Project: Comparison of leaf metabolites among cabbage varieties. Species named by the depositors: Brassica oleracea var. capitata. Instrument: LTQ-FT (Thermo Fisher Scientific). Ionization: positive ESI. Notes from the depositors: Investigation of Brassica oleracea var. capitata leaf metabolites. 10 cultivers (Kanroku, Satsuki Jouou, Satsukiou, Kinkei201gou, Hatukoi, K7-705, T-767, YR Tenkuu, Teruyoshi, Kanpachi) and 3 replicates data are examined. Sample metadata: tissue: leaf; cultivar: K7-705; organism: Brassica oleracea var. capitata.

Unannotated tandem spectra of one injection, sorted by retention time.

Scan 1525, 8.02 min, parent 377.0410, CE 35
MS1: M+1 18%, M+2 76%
308.0620/31.8%
309.0120/100.0%

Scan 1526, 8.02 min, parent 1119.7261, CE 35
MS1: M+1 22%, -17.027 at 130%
811.8831/100.0%

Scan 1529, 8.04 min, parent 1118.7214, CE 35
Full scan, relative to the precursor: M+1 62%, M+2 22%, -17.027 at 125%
668.0194/14.4%
1087.1174/100.0%

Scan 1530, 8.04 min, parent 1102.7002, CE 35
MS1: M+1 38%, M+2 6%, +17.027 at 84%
339.1954/5.2%
391.2961/7.9%
485.4247/26.4%
486.3369/20.3%
487.2965/5.6%
504.3136/5.6%
514.3544/4.1%
598.3508/4.7%
607.2817/10.2%
608.3885/8.2%
633.0795/4.6%
647.2361/36.1%
648.3422/28.1%
665.2685/100.0%
666.3400/98.8%
746.2523/8.2%
891.3324/5.5%
892.3910/16.1%
893.3682/7.2%
971.5557/8.2%
988.7200/5.3%
989.6179/5.5%
1043.5105/7.8%
1044.4784/28.9%
1074.4507/4.1%
1083.6508/7.9%
1084.6279/48.0%

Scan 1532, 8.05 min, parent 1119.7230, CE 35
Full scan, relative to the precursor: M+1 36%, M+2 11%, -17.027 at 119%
587.2689/52.1%
1087.1749/31.5%
1091.6925/100.0%
1101.0870/41.4%

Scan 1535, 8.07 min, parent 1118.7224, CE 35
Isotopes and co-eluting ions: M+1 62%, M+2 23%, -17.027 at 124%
666.0961/14.9%
934.8258/79.9%
1091.8507/100.0%

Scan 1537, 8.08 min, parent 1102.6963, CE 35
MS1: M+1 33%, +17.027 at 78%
339.1757/7.0%
485.2041/19.9%
486.1648/15.2%
487.2196/4.7%
504.2725/5.8%
607.2827/12.7%
608.3455/5.8%
647.2900/28.0%
648.3263/20.1%
665.2781/100.0%
666.3814/71.7%
891.2506/4.2%
892.2960/13.7%
893.4265/5.8%
971.3901/9.3%
1043.3655/12.3%
1044.4283/19.4%
1083.5947/16.1%
1084.5829/33.5%

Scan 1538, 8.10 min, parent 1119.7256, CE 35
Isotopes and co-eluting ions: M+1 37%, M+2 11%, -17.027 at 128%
501.3947/10.8%
1087.1030/100.0%

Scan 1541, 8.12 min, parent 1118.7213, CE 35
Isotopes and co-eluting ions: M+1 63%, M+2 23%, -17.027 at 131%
1074.5288/33.8%
1086.9677/100.0%

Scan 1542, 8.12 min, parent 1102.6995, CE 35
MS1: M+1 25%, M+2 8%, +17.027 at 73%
339.3260/5.9%
485.2620/19.9%
486.3114/16.3%
504.3439/6.2%
607.3860/11.8%
608.3904/11.1%
647.2390/27.1%
648.3339/26.1%
665.2255/100.0%
666.2889/93.4%
835.3309/5.0%
891.6061/6.3%
892.3938/8.7%
893.4679/8.9%
989.6689/4.7%
1044.4922/27.9%
1083.6857/12.3%
1084.6433/36.2%

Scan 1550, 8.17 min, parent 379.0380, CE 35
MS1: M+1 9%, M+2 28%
309.9183/31.0%
310.9437/100.0%

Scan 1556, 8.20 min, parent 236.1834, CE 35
86.1232/100.0%
87.1207/59.6%

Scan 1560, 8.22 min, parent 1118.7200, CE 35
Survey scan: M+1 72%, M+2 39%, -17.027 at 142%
1100.4011/100.0%

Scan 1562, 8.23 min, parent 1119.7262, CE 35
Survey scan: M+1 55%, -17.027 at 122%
649.0569/9.4%
1068.4441/90.6%
1071.8422/100.0%
1078.2817/73.7%
1091.6436/42.3%

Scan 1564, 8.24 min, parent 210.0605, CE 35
174.9390/6.2%
192.9219/100.0%

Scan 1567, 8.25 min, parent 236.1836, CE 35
100.9333/13.0%
123.0350/10.1%
151.1748/6.6%
152.1571/8.6%
159.1931/38.5%
166.0956/100.0%
172.0320/36.1%
180.1825/60.7%
190.0376/15.2%
192.0621/8.0%
195.0346/18.3%
218.0888/61.7%

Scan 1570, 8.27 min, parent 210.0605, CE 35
174.9841/4.5%
192.9496/100.0%

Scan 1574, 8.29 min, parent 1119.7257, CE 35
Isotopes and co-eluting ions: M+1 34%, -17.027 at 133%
962.8857/54.5%
1101.9719/100.0%

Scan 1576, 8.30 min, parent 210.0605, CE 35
174.9587/5.1%
192.8759/100.0%

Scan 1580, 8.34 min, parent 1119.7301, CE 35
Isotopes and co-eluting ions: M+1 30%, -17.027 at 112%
675.9830/86.8%
788.0156/23.4%
988.1687/90.7%
1075.7715/36.6%
1092.5334/100.0%

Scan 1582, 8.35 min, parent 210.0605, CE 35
175.0338/6.0%
192.9397/100.0%

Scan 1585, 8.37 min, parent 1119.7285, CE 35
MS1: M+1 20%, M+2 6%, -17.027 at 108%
962.6639/100.0%
1008.8583/45.1%

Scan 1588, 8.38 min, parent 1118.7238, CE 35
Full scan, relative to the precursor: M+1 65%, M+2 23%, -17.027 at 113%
1034.7046/100.0%

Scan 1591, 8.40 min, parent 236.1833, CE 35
86.0803/100.0%
87.0858/58.6%

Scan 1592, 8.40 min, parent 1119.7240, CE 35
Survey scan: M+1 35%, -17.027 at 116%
1008.6067/100.0%

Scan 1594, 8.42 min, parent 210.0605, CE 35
175.0651/5.8%
192.9148/100.0%

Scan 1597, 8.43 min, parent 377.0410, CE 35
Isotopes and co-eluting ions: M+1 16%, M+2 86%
307.9816/30.8%
309.0497/100.0%

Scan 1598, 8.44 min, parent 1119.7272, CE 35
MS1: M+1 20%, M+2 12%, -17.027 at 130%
764.1558/49.4%
1075.8257/100.0%

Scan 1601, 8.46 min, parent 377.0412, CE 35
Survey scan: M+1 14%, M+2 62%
307.9943/32.4%
309.0002/100.0%

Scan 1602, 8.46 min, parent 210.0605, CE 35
175.0198/5.6%
192.9270/100.0%

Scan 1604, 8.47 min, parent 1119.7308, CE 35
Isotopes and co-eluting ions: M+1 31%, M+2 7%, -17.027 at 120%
611.6933/50.3%
922.9609/72.7%
988.1166/23.4%
1029.7302/100.0%
1033.7639/48.4%
1093.1714/60.9%

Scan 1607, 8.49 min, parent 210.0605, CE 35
174.9898/5.2%
192.9243/100.0%

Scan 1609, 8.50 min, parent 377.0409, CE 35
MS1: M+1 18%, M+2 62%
308.0831/36.0%
309.1215/100.0%

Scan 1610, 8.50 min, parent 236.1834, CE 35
87.1218/100.0%

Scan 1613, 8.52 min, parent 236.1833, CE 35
86.0868/100.0%
87.1232/66.8%

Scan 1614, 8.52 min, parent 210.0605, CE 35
174.9322/5.0%
192.8840/100.0%

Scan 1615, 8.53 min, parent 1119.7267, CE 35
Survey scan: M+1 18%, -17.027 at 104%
603.4941/84.9%
988.0028/100.0%

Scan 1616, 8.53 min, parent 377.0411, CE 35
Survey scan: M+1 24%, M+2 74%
307.9264/28.5%
308.9476/100.0%

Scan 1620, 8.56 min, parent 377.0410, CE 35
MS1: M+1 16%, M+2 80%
307.9969/29.4%
308.9942/100.0%

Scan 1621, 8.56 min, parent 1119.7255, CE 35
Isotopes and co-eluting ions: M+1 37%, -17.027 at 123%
589.3982/52.8%
1075.3313/100.0%
